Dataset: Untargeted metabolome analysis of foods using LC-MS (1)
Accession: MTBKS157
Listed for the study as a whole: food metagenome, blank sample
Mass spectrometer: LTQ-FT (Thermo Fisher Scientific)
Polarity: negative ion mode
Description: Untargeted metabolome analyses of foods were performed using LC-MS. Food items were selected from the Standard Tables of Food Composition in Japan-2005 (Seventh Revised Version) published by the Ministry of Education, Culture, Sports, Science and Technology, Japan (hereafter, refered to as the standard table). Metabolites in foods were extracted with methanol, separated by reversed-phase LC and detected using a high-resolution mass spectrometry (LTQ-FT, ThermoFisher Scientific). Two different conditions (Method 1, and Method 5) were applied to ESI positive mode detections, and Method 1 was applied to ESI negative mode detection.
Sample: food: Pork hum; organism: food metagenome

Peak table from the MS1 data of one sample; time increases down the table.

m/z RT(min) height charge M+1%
637.141 47.53 7.2e4 1 29
804.393 47.53 2.0e4 1 43
679.151 47.53 1.9e4 - -
1202.518 47.58 2.8e4 2 105
698.307 47.58 1.7e4 2 75
653.310 47.58 1.4e4 2 76
959.530 47.58 1.4e4 2 112
675.305 47.58 1.3e4 2 62
560.266 47.61 4.2e4 2 65
857.890 47.61 3.0e4 2 80
796.871 47.61 1.8e4 2 87
1075.534 47.61 1.6e4 1 55
876.931 47.65 2.5e4 2 83
1063.473 47.65 2.0e4 2 106
950.016 47.69 1.9e4 2 101
1320.722 47.72 4.0e4 1 74
669.304 47.72 2.1e4 2 70
878.535 47.72 1.6e4 1 51
1037.568 47.72 1.6e4 1 44
758.328 47.75 1.7e4 2 90
692.307 47.75 1.5e4 2 65
1201.674 47.78 3.0e4 1 67
1154.593 47.78 1.7e4 1 46
1293.614 47.78 1.3e4 1 64
1106.046 47.82 5.5e4 2 215
677.302 47.82 3.2e4 2 71
1128.547 47.82 1.6e4 2 103
700.304 47.82 1.2e4 - -
570.257 47.85 2.6e4 2 51
597.284 47.85 1.7e4 2 85
1360.643 47.89 1.3e4 1 69
640.302 47.93 1.8e4 2 55
590.276 47.97 2.6e4 - -
663.305 47.97 2.5e4 2 71
1135.555 48.01 6.8e4 1 60
433.114 48.01 1.3e4 1 24
957.009 48.05 2.6e4 2 107
1386.673 48.05 1.6e4 1 102
939.021 48.09 6.7e4 2 104
648.299 48.09 4.0e4 2 67
553.193 48.09 3.6e4 1 26
962.023 48.09 3.5e4 2 120
1067.437 48.09 3.0e4 1 56
833.414 48.09 3.0e4 2 94
823.904 48.09 2.2e4 2 66
625.297 48.09 1.2e4 2 69
1298.680 48.13 7.2e4 1 73
827.341 48.13 3.8e4 2 91
793.860 48.13 2.2e4 2 87
1052.523 48.13 1.5e4 1 56
528.304 48.13 1.4e4 1 33
1019.510 48.21 4.3e4 2 119
996.507 48.21 1.9e4 2 123
876.416 48.21 1.3e4 2 64
1295.178 48.25 2.4e4 2 141
1310.610 48.29 3.2e4 1 38
487.293 48.29 1.3e4 1 30
677.302 48.33 6.9e4 2 63
1075.534 48.33 6.4e4 1 70
700.304 48.33 3.5e4 2 69
537.263 48.33 3.4e4 2 69
832.922 48.33 3.0e4 2 79
1119.561 48.36 2.2e4 1 57
582.279 48.40 2.9e4 - -
1309.607 48.44 4.5e4 - -
489.104 48.44 1.3e4 1 32
533.093 48.44 1.2e4 - -
654.299 48.48 3.0e4 2 55
957.948 48.52 2.3e4 2 89
1151.551 48.52 1.7e4 1 62
648.282 48.52 1.3e4 1 27
1273.613 48.56 6.9e4 1 69
565.120 48.56 2.8e4 1 28
636.302 48.56 1.9e4 - -
467.213 48.60 2.6e4 1 23
750.343 48.68 6.5e4 2 65
903.462 48.68 1.4e4 1 48
1235.608 48.72 5.0e4 1 63
663.304 48.72 3.4e4 2 65
457.114 48.72 3.1e4 1 26
617.299 48.72 2.8e4 2 59
1163.550 48.72 2.6e4 1 60
493.091 48.72 2.3e4 1 22
1088.469 48.76 3.5e4 1 59
535.109 48.76 2.2e4 - -
1018.565 48.84 1.9e4 2 112
1399.175 48.88 4.2e4 2 148
995.563 48.88 1.9e4 2 131
614.331 48.92 2.0e4 1 39
1293.615 48.92 1.4e4 1 59
668.296 48.95 1.7e4 2 68
646.804 48.95 1.5e4 - -
691.299 48.95 1.4e4 2 56
692.307 48.98 2.2e4 2 55
1345.586 48.98 2.0e4 1 48
1309.549 48.98 1.8e4 1 65
677.280 48.98 1.7e4 2 73
633.295 48.98 1.5e4 2 59
526.279 49.02 5.5e4 1 24
695.290 49.02 4.6e4 2 82
